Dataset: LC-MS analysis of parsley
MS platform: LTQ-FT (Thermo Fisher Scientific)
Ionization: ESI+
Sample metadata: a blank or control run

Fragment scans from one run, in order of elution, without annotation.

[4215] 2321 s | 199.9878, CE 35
191.0128	19
184.0058	14
182.0708	100
181.0708	35
172.0907	30
171.0773	15
163.0081	22
156.9836	22
140.9026	19
138.0444	15
130.1401	20
117.0259	14
115.0191	15
109.0193	12
96.9758	44
95.9535	16
81.0778	14
67.9785	11

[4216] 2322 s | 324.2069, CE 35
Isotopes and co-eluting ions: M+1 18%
269.2088	50
268.1855	100
212.1125	3

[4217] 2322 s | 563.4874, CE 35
560.5400	28
545.4365	100
539.5782	37
506.5135	31
504.3016	60
496.0443	86
428.2420	26
409.6959	46
371.0261	48
369.2274	37
311.9906	65
301.3313	37
253.9239	28

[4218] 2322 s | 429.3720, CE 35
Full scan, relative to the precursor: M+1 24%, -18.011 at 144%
412.3087	11
411.3915	100
410.4666	5
401.3937	8
393.3116	4
371.2152	3
369.7445	6
367.8130	4
352.6971	4
351.3436	2
345.4122	5
341.1454	3
331.3314	11
315.8325	4
299.1514	4
271.1807	2
256.9554	4
239.2493	4
235.1855	5
215.2386	5
207.0555	5
193.2436	5
130.8275	4

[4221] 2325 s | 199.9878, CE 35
182.0722	3
158.8973	100

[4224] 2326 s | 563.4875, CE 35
545.1644	100
519.7545	21
454.0888	18
447.5438	13
371.1118	46
313.2047	80
311.0871	17
254.7607	20
194.1646	16
175.0153	17

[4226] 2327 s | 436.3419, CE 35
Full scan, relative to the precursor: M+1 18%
427.1724	3
419.1656	2
418.5063	7
413.4168	2
391.2029	100
332.3264	2
260.0820	3

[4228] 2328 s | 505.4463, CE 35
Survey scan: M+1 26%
496.7626	38
488.1374	42
487.3806	10
482.0489	13
474.7068	22
429.9908	35
421.2709	11
313.2745	100
255.0509	63

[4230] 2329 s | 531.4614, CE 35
521.2493	100
516.4838	26
515.3956	86
505.1005	47
495.8563	33
487.5164	60
448.8167	63
421.0112	37
413.7493	36
308.6837	53

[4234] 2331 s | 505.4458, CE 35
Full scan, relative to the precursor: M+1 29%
490.2061	46
487.2885	68
476.9146	22
474.2368	29
422.2484	15
417.2625	22
409.1503	18
371.4312	33
312.9250	100
310.2376	22
255.2391	16
177.0322	34

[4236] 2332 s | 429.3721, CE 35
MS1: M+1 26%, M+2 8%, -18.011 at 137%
421.0205	7
420.3420	3
412.0322	4
411.3244	100
402.0220	2
401.3811	3
393.4784	19
385.3493	9
374.1134	4
371.3188	13
368.9385	5
331.2728	10
325.3317	4
308.8393	7
303.1508	4
301.2389	8
289.1179	4
285.2661	5
261.2918	3
235.2058	9
227.0589	3
219.1181	4
215.0632	3
189.0626	4
177.1441	8
133.1452	3

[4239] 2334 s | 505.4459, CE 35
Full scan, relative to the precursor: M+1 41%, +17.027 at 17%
497.2976	100
488.8015	31
487.2882	60
484.2575	51
470.3637	37
468.1971	28
428.8482	29
424.2087	37
380.7261	43
360.4417	26
313.2236	94
251.2512	26
227.1670	37

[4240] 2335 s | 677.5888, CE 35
668.6787	73
668.0212	63
647.0807	75
632.5344	54
501.4083	100
389.4446	41
358.3875	59
333.1764	54
310.7716	50

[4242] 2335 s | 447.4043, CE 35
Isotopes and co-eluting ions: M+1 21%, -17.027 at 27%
430.3521	21
429.3365	100
411.2814	11
402.8294	14
341.3076	10
331.2858	10
313.3445	16
299.2614	16
296.3125	16
293.3010	10
255.0801	34

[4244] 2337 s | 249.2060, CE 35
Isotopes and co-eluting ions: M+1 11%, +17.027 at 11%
234.1180	3
231.1260	15
221.0052	3
193.1803	2
191.1024	3
189.0035	3
174.9332	8
172.9411	100
116.9291	12
114.9477	27
108.9308	2
100.9122	3

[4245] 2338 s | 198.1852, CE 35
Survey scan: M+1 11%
185.9083	2
181.1670	6
180.0564	26
163.1930	16
161.0089	3
156.9774	6
152.9852	2
139.1042	10
136.9464	5
135.0468	10
128.1179	21
125.8375	3
124.9261	24
124.1063	5
121.0117	58
114.0270	27
111.0249	38
110.0359	8
107.0524	44
105.9738	2
99.9592	42
99.0121	3
97.0366	74
94.9561	26
93.0913	38
91.0291	4
85.9500	15
84.9179	13
82.9123	100
81.0019	34
79.0024	21
71.9999	17
69.9567	2
68.9045	28
66.9318	10

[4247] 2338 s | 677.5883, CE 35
659.3000	75
656.5444	80
616.3019	75
584.9460	85
442.2551	55
369.0813	95
311.0698	100

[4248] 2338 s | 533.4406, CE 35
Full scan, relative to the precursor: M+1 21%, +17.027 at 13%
516.5140	100
515.2593	43
498.2346	86
492.6806	77
488.3813	67
421.3203	71
359.8945	43
340.9337	95
255.1093	71
235.1615	57

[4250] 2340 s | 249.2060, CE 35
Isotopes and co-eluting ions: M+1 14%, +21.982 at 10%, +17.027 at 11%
230.8965	9
221.0265	2
207.9450	3
206.8804	2
205.1825	3
203.0473	3
174.8241	6
173.0461	100
116.9423	11
114.9331	38
100.8926	8

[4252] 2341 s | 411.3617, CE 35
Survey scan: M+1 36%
395.8311	4
393.4674	100
392.2567	5
375.9629	5
369.8355	13
367.3027	4
313.3232	5
310.9289	10
297.1979	4
290.8333	4
285.3083	6
282.8172	3
253.3148	7
252.2282	5
215.0000	5
190.9173	6
185.1064	6
173.1911	4
163.0229	7
159.0513	6
157.0156	5
147.0845	7
145.0869	9
143.0750	14
140.9414	5
137.1012	4
128.9877	10
116.9499	6

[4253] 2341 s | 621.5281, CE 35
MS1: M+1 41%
603.3746	100
473.0551	47
315.1494	42
265.1885	34
255.0629	47
232.8685	28
218.9203	31
211.0098	41

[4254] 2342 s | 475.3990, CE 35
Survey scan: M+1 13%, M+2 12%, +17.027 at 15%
458.5059	41
457.1530	100
455.4801	24
447.0995	22
440.0573	19
432.9918	56
427.1958	52
375.4094	26
324.2581	24
249.1148	22
136.9293	22

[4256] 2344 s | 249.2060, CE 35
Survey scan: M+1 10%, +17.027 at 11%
231.0397	22
221.0103	5
213.1893	2
209.0596	2
203.0251	4
175.0710	5
173.0094	100
116.9585	17
114.9369	24
100.9158	3

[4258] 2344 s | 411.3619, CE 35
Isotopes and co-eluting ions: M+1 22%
394.3491	4
393.4553	100
390.7067	5
383.6855	22
382.8482	5
368.2943	4
365.2036	14
352.2521	7
351.4292	3
313.2618	9
305.2962	10
304.2615	8
273.1451	7
245.2445	3
239.1739	6
227.0701	5
212.8994	6
201.2143	4
197.0716	33
189.0941	6
185.0675	9
183.0963	5
176.8831	4
175.1901	5
160.9035	4
159.1241	15
157.0748	22
154.9612	7
149.0877	6
141.9565	7
133.0623	7

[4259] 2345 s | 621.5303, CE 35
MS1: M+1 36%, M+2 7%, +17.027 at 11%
601.5013	87
593.1908	97
585.3259	100
549.4625	44
447.0470	59
446.2969	59
383.3304	36
213.2066	40

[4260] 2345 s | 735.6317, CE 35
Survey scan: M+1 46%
717.7239	27
717.0685	38
603.5081	42
397.1960	100
320.8658	58
311.0041	53

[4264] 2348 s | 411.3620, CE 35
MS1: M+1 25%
411.3560	5
395.9329	9
394.7542	21
393.3817	100
380.8799	9
375.3283	7
369.9135	16
369.2640	7
345.2010	8
321.2809	6
312.3702	5
293.0883	9
291.3654	6
285.2919	5
275.1636	5
271.2772	10
267.0008	7
257.2858	6
243.0462	5
235.0641	10
231.1911	7
229.1212	8
226.9015	5
217.2759	5
213.2407	6
211.1600	7
182.9776	14
175.1263	23
173.1337	21
160.9336	5
159.1255	7
157.1651	21
147.1342	10
143.1346	10
129.1286	10
123.0664	8

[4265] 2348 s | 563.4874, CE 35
545.3712	45
544.4041	18
522.6240	18
519.8274	26
507.0803	22
505.3774	45
474.9022	18
465.5671	20
397.4340	12
386.6557	85
312.7952	100
311.0584	16
255.1288	53
233.1615	18
174.9821	24

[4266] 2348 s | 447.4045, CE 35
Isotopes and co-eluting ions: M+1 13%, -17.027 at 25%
430.2838	28
429.2993	61
423.8650	16
419.1957	16
405.9933	20
401.1729	11
389.3611	18
343.9893	10
329.1135	13
313.1559	100
303.2908	16
255.0524	55
222.1366	18
209.9041	13
209.2036	18
195.2079	18

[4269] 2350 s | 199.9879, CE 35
182.0994	6
158.8584	100

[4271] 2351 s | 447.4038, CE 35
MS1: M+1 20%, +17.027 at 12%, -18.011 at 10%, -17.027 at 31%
430.1973	100
429.3428	34
419.6565	8
411.2333	23
410.0684	10
377.2744	13
313.1628	46
296.2206	13
235.2541	11
231.0714	14

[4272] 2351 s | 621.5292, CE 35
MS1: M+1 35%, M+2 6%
563.4532	59
524.9755	59
355.6189	59
338.3107	100

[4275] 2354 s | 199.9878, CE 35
182.0336	5
172.0770	2
158.9013	100

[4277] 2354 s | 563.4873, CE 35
554.9385	23
548.7191	19
535.5099	10
534.3881	13
528.3519	10
522.8510	28
483.2070	22
471.3737	16
457.0035	11
429.3531	10
313.1134	100
255.2886	27
252.8004	14
229.0148	19

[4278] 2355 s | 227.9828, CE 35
211.0307	2
210.1391	4
209.2358	6
199.0886	2
186.9538	100
184.1377	3
182.9842	2

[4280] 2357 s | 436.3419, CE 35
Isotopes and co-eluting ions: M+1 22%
419.3080	5
418.1190	6
391.1108	100
278.9876	2

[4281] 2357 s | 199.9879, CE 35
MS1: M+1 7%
182.0303	5
158.9177	100

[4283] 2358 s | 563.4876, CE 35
555.5627	33
546.1537	33
545.5525	93
540.1843	61
534.9159	54
527.3990	100
521.5405	30
516.5636	50
403.1077	27
324.3518	47
313.1467	93
233.2380	37

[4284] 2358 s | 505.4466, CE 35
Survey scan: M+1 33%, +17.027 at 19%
494.3361	29
489.9108	44
488.4840	20
482.3433	18
470.2444	13
459.4311	14
445.1678	24
441.1090	24
430.9853	20
389.1301	20
387.3570	16
375.1219	11
372.8057	12
313.1951	100
311.0755	11
309.3359	9
255.1600	61

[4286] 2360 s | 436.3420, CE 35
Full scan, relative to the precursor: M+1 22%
419.3163	6
417.8048	7
394.8025	4
391.1668	100
390.3114	12
